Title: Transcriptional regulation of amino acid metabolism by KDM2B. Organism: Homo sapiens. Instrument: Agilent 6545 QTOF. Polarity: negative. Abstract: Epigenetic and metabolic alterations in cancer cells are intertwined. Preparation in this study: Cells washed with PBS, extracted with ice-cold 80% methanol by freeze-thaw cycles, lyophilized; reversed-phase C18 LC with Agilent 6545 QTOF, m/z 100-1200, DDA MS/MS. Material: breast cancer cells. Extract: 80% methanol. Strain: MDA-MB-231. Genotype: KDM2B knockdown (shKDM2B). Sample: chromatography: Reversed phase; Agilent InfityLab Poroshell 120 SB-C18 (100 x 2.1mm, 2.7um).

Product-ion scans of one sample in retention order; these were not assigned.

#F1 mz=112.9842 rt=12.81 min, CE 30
m/z	Int.
112.9837	5
68.9943	100

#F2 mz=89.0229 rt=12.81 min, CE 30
m/z	Int.
89.0232	100
79.5799	14
76.8695	12
69.6528	12
60.9915	21
60.4013	12
59.4044	10
54.0202	11
51.4057	12

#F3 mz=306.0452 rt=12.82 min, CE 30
m/z	Int.
289.0331	21
288.0335	62
287.0399	23
285.9998	3
284.9978	4
266.9870	41
265.9934	3
264.9873	15
263.0352	8
262.0385	14
261.0436	6
246.9993	7
245.9862	3
244.9831	14
244.0254	11
243.0307	6
240.9881	3
226.9950	5
218.0310	4
216.9905	10
175.0193	100
174.0242	84
173.0271	11
170.9857	4
168.9887	5
131.0124	18
130.0151	11
92.9947	7
72.1014	3

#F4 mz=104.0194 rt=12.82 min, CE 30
m/z	Int.
101.8874	97
72.3389	86
63.8118	100
56.6617	82
56.3418	88

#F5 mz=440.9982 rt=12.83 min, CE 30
m/z	Int.
440.9941	7
380.9905	6
360.9920	8
340.9814	7
336.9901	24
316.9807	100
272.9963	7
266.9885	16
123.8603	4

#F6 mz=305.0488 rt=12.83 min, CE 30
m/z	Int.
288.0332	45
287.0392	51
286.0404	10
284.9991	19
264.9912	42
262.0377	17
261.0437	11
244.9824	42
244.0292	8
243.0307	6
240.9917	3
236.9968	5
224.9971	4
220.9829	8
218.0310	4
216.9903	19
201.0158	4
181.0084	5
178.9927	5
175.0191	48
174.0242	100
173.0267	40
154.9915	5
131.0119	11
130.0169	18
129.0198	4

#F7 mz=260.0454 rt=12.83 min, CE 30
m/z	Int.
260.0465	9
243.0307	14
242.0346	8
218.0310	12
217.0358	30
216.0382	10
131.0122	28
130.0166	100
129.0198	61
128.0233	5

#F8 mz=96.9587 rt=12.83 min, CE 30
m/z	Int.
96.9584	100
79.9556	4
78.9574	67
70.1807	3

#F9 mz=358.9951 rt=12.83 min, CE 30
m/z	Int.
358.9929	16
338.9895	13
319.9898	3
318.9824	20
317.9850	5
314.0318	6
299.9995	4
298.9953	14
294.9964	8
290.9867	9
278.9854	23
274.9910	19
271.0008	5
255.9896	4
254.9860	100
252.9899	3
250.9942	10
232.9857	5
168.9887	4
131.0706	4
92.9947	4

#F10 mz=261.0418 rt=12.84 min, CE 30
m/z	Int.
261.0432	10
244.0288	9
243.0307	9
219.0264	4
218.0309	25
217.0358	16
131.0122	62
130.0166	100
129.0198	26

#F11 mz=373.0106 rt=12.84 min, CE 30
m/z	Int.
352.9891	8
352.2417	4
332.9792	8
328.0438	7
327.1328	9
326.1305	14
312.9916	23
304.9844	8
292.9792	18
289.2711	5
289.0053	5
272.9760	20
269.0023	44
266.9871	22
264.9882	9
248.9956	100
242.9876	16
240.9881	4
228.9899	40
224.9971	5
216.9904	7
204.9713	5
192.9873	8
169.0929	4
157.1515	4
116.9093	4
92.9947	4
50.9394	5

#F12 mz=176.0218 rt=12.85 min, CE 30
m/z	Int.
176.0199	10
160.9758	8
154.9915	3
147.9647	6
146.9592	100
131.0137	7
130.0166	7
118.9647	14
113.0008	15
92.9945	17

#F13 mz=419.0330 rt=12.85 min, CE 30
m/z	Int.
378.9882	14
338.9836	14
318.9824	29
314.9893	42
298.9966	26
294.9819	95
290.9867	12
278.9885	11
275.0105	100
266.9865	51
255.0055	98
250.9942	13
248.9959	28
243.1781	10
242.1777	21
234.9989	20
228.9901	24
160.9022	10
128.0468	10
68.9942	9

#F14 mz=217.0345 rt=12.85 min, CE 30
m/z	Int.
217.0328	100
200.0190	4
199.0248	3
197.0031	1
190.1406	1
172.0272	7
171.0302	2
154.1112	1
144.0313	2
143.0348	1
131.0123	1
130.0166	1
121.0217	1
87.0051	6
86.0091	7

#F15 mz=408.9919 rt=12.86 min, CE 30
m/z	Int.
368.9941	9
348.9912	18
328.9870	18
324.9883	13
304.9837	100
300.9926	6
282.9824	8
256.9831	5
254.9864	6
245.0048	5
89.0304	4
64.0305	5

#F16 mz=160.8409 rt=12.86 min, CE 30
m/z	Int.
160.8403	100
146.9592	1
142.9229	2
140.9946	2
132.9800	6
131.9834	2
130.0856	1
129.0198	1
120.9889	1
116.9271	6
115.0190	2
101.0228	2
99.0434	2
87.0074	1
71.8864	2
70.0905	1
57.0329	2
55.0093	1

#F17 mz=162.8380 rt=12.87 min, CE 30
m/z	Int.
162.8379	100
144.0313	1
142.9912	5
131.0123	2
118.9919	17
92.9947	2

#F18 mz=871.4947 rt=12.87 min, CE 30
m/z	Int.
552.9093	95
544.1243	93
512.4249	92
99.9224	100
95.1168	75

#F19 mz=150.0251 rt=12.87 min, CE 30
m/z	Int.
131.0120	36
130.0153	28
105.0159	100
104.0196	52
78.9986	4
68.9942	7
53.9419	3

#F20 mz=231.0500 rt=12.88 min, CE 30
m/z	Int.
231.0515	100
210.9992	16
190.9915	12
187.8707	2
182.9855	5
143.9510	2
116.9945	2
115.9193	3
101.0209	4
100.0248	2
99.9243	4
93.0329	5
87.0051	5
86.0085	5

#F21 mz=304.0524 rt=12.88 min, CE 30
m/z	Int.
287.0394	62
286.0416	42
284.9972	25
282.9795	26
264.9917	61
261.0436	18
260.0464	10
256.9831	5
254.9864	9
244.9829	64
243.0056	12
236.9968	8
224.9971	6
223.0002	10
220.9829	7
219.0053	8
216.9902	35
198.9983	9
181.0084	9
178.9904	6
175.0193	19
174.0242	100
173.0272	78
172.0296	11
154.9915	11
136.9883	4
130.0166	11
129.0198	8
128.0385	4
126.0891	4
61.9866	6

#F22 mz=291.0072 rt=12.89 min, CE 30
m/z	Int.
270.9771	60
250.9940	29
249.9977	7
246.0631	8
245.0266	15
244.0256	13
243.0307	7
240.9881	7
230.9882	18
228.2752	6
223.0002	7
218.0310	19
217.0328	11
210.9992	8
207.0048	39
204.9883	42
186.9970	100
166.9917	12
162.9977	11
159.0445	5
154.9915	8
148.9840	6
145.0282	60
144.0313	14
131.0123	47
130.0156	35
129.0198	11
106.0534	6
64.0903	6

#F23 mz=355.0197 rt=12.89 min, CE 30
m/z	Int.
334.9915	41
314.9859	64
310.1516	29
294.9778	84
286.9980	11
274.9923	25
270.9796	35
266.9876	58
254.9864	21
251.0093	30
248.9959	21
246.9993	11
231.0051	100
228.9901	20
211.0002	41
204.9881	33
178.9904	9
170.9857	10
130.0152	12
110.9841	9
63.9664	8
62.9873	8

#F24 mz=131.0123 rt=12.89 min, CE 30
m/z	Int.
131.0123	100
107.9887	60
96.0895	54
95.9761	53
87.0436	64

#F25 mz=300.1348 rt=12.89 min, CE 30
m/z	Int.
281.1759	5
280.9837	22
265.1601	6
264.1591	49
261.0000	23
252.9899	5
243.1817	10
242.1775	100
240.9881	17
232.9857	16
225.1476	9
221.0016	7
217.0086	5
197.0031	11
170.9857	5
116.9945	8
76.9047	4
59.0124	5
58.9072	4

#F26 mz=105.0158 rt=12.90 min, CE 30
m/z	Int.
76.7737	47
71.3243	100
69.2674	45

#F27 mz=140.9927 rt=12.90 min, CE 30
m/z	Int.
135.7182	33
122.3689	32
119.8210	38
115.0132	37
79.4998	30
79.3247	33
73.8352	31
70.6284	100

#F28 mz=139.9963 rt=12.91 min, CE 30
m/z	Int.
128.7589	100
128.3000	90
95.2816	92
88.7538	97
53.3856	87

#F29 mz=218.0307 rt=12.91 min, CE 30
m/z	Int.
218.0310	100
201.0158	2
200.0197	2
198.9983	1
173.0244	5
172.0270	4
145.0284	1
144.0313	1
135.0056	1
130.0152	1
87.0051	6
86.0084	2
70.9357	1

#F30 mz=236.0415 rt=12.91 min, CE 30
m/z	Int.
219.0265	52
218.0307	100
216.9904	42
215.9963	6
214.9943	23
197.0031	10
194.9862	9
192.9898	11
191.1067	11
189.0363	14
175.0192	20
174.0241	19
173.0032	7
170.9878	6
166.9917	7
159.0083	9
152.9959	8
132.9901	5
105.0158	20
104.0195	11
102.9997	43
89.0033	5
62.0103	4

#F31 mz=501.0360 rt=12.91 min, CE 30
m/z	Int.
398.2287	12
376.9877	21
374.4526	10
366.6656	9
356.9784	42
337.0106	53
328.9813	18
317.0030	100
312.9893	12
310.9926	18
296.9961	73
290.9867	34
268.9852	9
71.0804	24

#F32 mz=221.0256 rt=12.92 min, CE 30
m/z	Int.
221.0266	32
203.0148	4
200.9969	7
192.9898	4
191.0140	9
190.0188	6
185.8741	19
184.8783	5
181.0084	4
177.8444	6
177.0172	3
176.0180	13
175.0191	100
174.0243	36
154.9915	13
145.0284	5
131.0124	27
130.0166	7
113.0008	4
92.9938	5
89.0035	33
58.9931	4

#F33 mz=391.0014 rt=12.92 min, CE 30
m/z	Int.
370.9990	4
350.9909	9
342.9849	3
330.9826	9
310.9978	3
306.9999	7
290.9867	10
286.9928	63
267.9879	6
266.9875	100
264.9882	4
247.0177	3
244.9866	4
216.9904	5
68.9942	3

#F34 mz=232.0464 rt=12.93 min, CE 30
m/z	Int.
232.0474	100
214.0376	1
212.9959	1
210.9992	2
204.9881	2
193.0076	2
190.9915	2
189.0215	1
187.8707	2
187.0430	2
186.0474	1
176.9077	1
173.0010	1
166.9917	1
147.0048	1
144.9225	1
141.8240	1
116.9945	1
115.9193	2
112.9848	1
102.9997	2
102.0036	6
101.0209	2
100.0248	1
99.9234	1
87.0054	4
86.0085	2
82.0626	1
80.8942	1

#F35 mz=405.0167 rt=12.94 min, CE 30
m/z	Int.
385.0002	6
364.9865	9
345.0000	9
324.9939	19
320.9803	8
316.9817	7
304.9844	17
301.0088	24
297.0009	7
284.9750	7
282.0051	8
281.0017	100
278.9841	7
276.9883	7
270.8654	5
266.9879	6
261.9983	6
260.9955	91
258.9995	7
256.9831	6
254.9860	35
242.9876	5
240.9881	20
231.0049	11
204.9881	6
192.9899	5
162.8380	16
111.0729	4
108.9897	5
87.8917	4
80.9025	5

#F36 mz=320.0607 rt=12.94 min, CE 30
m/z	Int.
302.0497	71
300.9926	32
298.9946	52
288.0338	25
287.0395	12
281.0062	47
279.9901	22
278.9861	100
276.0549	17
272.9963	12
260.9967	51
258.9995	36
254.9858	49
252.9899	24
250.9942	16
240.9881	26
238.9922	37
236.9968	22
234.9989	13
232.9857	31
231.0049	21
216.9904	21
214.9942	37
204.9908	14
192.9898	13
189.0363	36
188.0394	32
182.9878	14
175.0192	52
174.0241	67
170.9857	14
152.9959	14
131.0123	30
130.0166	24
116.9945	16
92.9947	21

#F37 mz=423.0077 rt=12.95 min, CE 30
m/z	Int.
362.9910	10
352.1853	4
342.9849	4
322.9915	5
318.9978	26
316.9817	5
314.9840	7
298.9912	100
294.9819	5
278.9875	70
276.9926	4
259.0192	4
256.9831	5
250.9942	4
248.9959	8
213.7913	3
204.9908	3
178.1620	3
128.0440	3
68.9942	4

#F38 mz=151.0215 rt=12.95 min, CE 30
m/z	Int.
151.0192	4
131.0124	32
130.0166	9
122.9514	7
106.9552	3
105.0159	100
104.0195	19
58.0840	3

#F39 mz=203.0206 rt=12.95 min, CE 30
m/z	Int.
182.9880	3
158.0108	100
157.0152	36
130.0166	18
129.0199	7

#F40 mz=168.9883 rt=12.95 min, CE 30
m/z	Int.
168.9887	100
125.0958	11
120.9902	9
105.0148	11
87.8636	8
85.0088	8
